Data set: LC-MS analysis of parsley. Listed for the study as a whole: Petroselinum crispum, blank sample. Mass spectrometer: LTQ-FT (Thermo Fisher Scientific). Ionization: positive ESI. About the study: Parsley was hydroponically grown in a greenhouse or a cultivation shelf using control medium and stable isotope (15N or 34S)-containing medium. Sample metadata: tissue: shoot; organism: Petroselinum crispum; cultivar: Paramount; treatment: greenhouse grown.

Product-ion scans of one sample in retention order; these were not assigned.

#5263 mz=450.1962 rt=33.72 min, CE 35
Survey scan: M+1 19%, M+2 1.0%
432.8935 16
300.7929 59
295.0078 32
264.9821 35
258.8963 27
247.0308 18
234.9069 98
229.0167 15
217.0559 90
205.0230 16
187.0775 12
174.9999 11
163.0250 28
145.0592 100

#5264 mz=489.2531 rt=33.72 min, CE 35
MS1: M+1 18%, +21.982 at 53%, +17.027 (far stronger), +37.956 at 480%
481.4598 4
480.6966 3
470.9065 16
446.2722 4
445.1671 100
443.2907 4
411.6682 5
374.7920 3
357.2229 4
355.1678 4
327.2820 7
317.0774 4
313.1271 3
308.3166 3

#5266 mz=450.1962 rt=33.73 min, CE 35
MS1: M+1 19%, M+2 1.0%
433.4469 53
301.8873 68
301.0664 58
295.8358 36
294.8969 25
266.0992 32
253.7883 41
235.9883 100
234.8190 53
217.9987 88
217.0204 44
163.7990 27
145.9962 68
145.0203 69

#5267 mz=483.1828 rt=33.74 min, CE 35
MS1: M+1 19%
465.2286 28
447.1908 7
445.9991 8
439.3065 18
437.1772 12
393.4020 10
354.0649 13
351.1233 9
326.0858 7
321.1374 100
312.7019 3
303.1566 5
267.1918 6
175.0869 4

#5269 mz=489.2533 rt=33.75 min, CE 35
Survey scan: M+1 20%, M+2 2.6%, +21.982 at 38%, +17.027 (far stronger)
480.3975 2
471.1364 15
459.0190 3
446.2327 4
445.2288 100
443.2029 4
431.2922 4
429.1728 3
419.2627 4
375.2042 3
357.1188 4
327.0637 10
309.3770 2
165.0387 5

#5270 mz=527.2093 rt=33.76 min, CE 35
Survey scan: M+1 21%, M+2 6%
511.5094 8
509.4449 4
492.2103 9
483.1683 8
482.0439 6
453.3987 5
436.0052 7
425.6752 5
407.2360 8
389.2728 5
366.2869 78
365.1364 100
359.0320 5
348.3824 6

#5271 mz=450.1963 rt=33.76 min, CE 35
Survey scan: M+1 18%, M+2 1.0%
433.6778 53
301.9834 78
300.9769 41
295.8983 49
266.0211 34
252.8714 36
236.0390 99
234.8694 73
218.1233 91
217.0682 56
205.9182 30
162.9726 36
146.0510 87
144.9939 100

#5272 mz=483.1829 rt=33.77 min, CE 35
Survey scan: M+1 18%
465.2982 26
464.6801 17
447.4087 4
439.0742 8
436.7320 5
411.3203 5
402.1808 6
378.2003 6
354.0491 7
336.1854 8
324.7425 10
321.1534 100
303.2298 14
164.0079 4

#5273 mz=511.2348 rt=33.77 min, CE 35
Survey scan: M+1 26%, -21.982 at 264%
391.2982 2
350.1913 12
349.2371 100

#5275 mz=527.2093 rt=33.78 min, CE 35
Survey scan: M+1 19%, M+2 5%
516.0799 14
510.2993 13
509.4169 10
492.3235 10
482.2603 11
477.4017 6
465.8766 6
413.2282 6
398.1495 8
367.2010 18
366.2368 100
365.1643 50
227.2108 7
173.0777 6

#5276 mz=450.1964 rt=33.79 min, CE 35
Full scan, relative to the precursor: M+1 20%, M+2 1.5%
433.8350 40
301.9154 59
300.7721 29
296.0409 30
294.9702 37
265.9762 31
264.9598 25
236.0074 88
234.8925 71
218.0653 96
217.0365 52
163.9800 30
145.9531 88
145.0270 100

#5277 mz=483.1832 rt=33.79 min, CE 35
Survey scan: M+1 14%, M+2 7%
465.3117 11
464.5484 11
453.7257 14
450.7985 12
447.3459 8
439.1138 11
429.3208 3
373.1540 6
355.2006 3
353.7576 7
321.2199 100
319.3477 8
247.1740 4
232.0627 3

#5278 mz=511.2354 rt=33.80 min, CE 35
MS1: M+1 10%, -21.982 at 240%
350.3146 12
349.1931 100

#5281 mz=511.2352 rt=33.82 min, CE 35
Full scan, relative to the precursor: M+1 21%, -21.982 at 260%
391.2859 2
350.3042 12
349.1808 100

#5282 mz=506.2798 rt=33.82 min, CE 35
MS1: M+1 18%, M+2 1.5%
491.0054 3
329.2617 100
328.1839 41
327.1463 45

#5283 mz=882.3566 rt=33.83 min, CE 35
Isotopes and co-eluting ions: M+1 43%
850.2584 15
838.4284 17
732.4435 21
720.0320 100
701.9401 32
610.9861 15
596.8951 77
544.2281 68
522.0262 16
492.0525 18
457.3668 22
391.1887 16
349.3822 23
318.1236 17

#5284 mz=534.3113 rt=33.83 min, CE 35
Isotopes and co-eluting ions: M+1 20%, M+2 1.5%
328.1564 100
327.1942 83
177.0547 3

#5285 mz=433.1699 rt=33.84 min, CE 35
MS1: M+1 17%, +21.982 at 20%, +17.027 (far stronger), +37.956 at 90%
423.9144 32
415.2554 100
414.4651 65
405.2351 30
397.0928 28
387.1725 46
384.9470 29
355.1345 34
340.8860 30
309.1671 22
297.1397 42
295.0941 21
270.8922 66
267.1707 38

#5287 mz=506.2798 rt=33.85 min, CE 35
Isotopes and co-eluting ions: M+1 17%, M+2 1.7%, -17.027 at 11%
491.0322 4
490.2394 4
329.2244 100
328.2447 43
327.2207 51

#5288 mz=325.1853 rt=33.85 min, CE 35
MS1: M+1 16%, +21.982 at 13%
307.0106 6
297.2542 3
269.1931 100
268.1255 84
262.9747 3
213.0345 2
212.0733 4
163.1756 3

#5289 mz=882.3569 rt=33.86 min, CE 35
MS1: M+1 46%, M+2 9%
785.7493 46
749.4142 28
732.0372 16
719.9135 38
669.2673 24
544.4859 100
437.1753 47

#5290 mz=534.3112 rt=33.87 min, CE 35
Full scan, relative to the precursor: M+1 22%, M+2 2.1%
328.2414 100
327.2292 73
177.0207 3

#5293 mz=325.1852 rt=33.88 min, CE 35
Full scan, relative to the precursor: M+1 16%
307.0576 7
297.2007 3
269.1190 100
268.1544 94
212.1556 4
162.9656 7

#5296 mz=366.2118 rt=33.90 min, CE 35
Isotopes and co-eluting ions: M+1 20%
349.1664 25
348.1131 100
325.3441 10
302.3098 12
296.1379 44
264.2455 29
245.2752 29
236.8812 15
233.9190 20
229.0352 26
204.1137 10
202.9756 28
189.9726 15
122.8388 8

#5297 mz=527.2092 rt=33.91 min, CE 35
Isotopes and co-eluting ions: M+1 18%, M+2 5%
511.4743 9
510.7610 11
485.2088 5
466.9194 5
449.5417 6
447.5147 3
441.2713 13
390.1663 3
373.1483 4
367.2275 100
366.1594 55
365.3029 23
331.2216 3
216.1855 4

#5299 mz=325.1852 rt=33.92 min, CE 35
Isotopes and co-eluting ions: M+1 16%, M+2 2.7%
307.1427 8
297.1623 2
269.2731 87
268.1635 100
262.9729 6
211.9964 5
162.9496 13

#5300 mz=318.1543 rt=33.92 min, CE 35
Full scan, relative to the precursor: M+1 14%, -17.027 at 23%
300.9524 82
300.1319 28
265.0476 100
256.1801 2
247.0876 54
229.0736 29
205.0267 59
187.0099 13
180.0621 12
178.9745 4
155.9864 5
121.0339 4

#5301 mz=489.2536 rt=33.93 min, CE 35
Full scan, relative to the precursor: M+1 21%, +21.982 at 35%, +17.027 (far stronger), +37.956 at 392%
472.2558 5
328.2072 3
311.2064 2
283.1880 100
209.0434 7

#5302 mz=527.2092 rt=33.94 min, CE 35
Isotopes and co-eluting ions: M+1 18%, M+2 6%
520.0590 4
511.6024 3
510.8568 11
485.2558 4
467.0641 4
457.2070 3
408.3455 3
399.3026 4
367.2526 100
366.2013 60
365.1701 23
353.2132 3
343.2856 4
335.6677 3

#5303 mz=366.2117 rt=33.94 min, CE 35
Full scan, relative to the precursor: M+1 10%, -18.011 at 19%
349.3138 28
348.1748 100
339.2332 17
338.2876 12
325.9545 18
320.2744 19
307.3228 19
306.3759 13
304.0094 11
294.1259 12
239.2180 10
225.0595 27
191.0929 12
189.8137 12
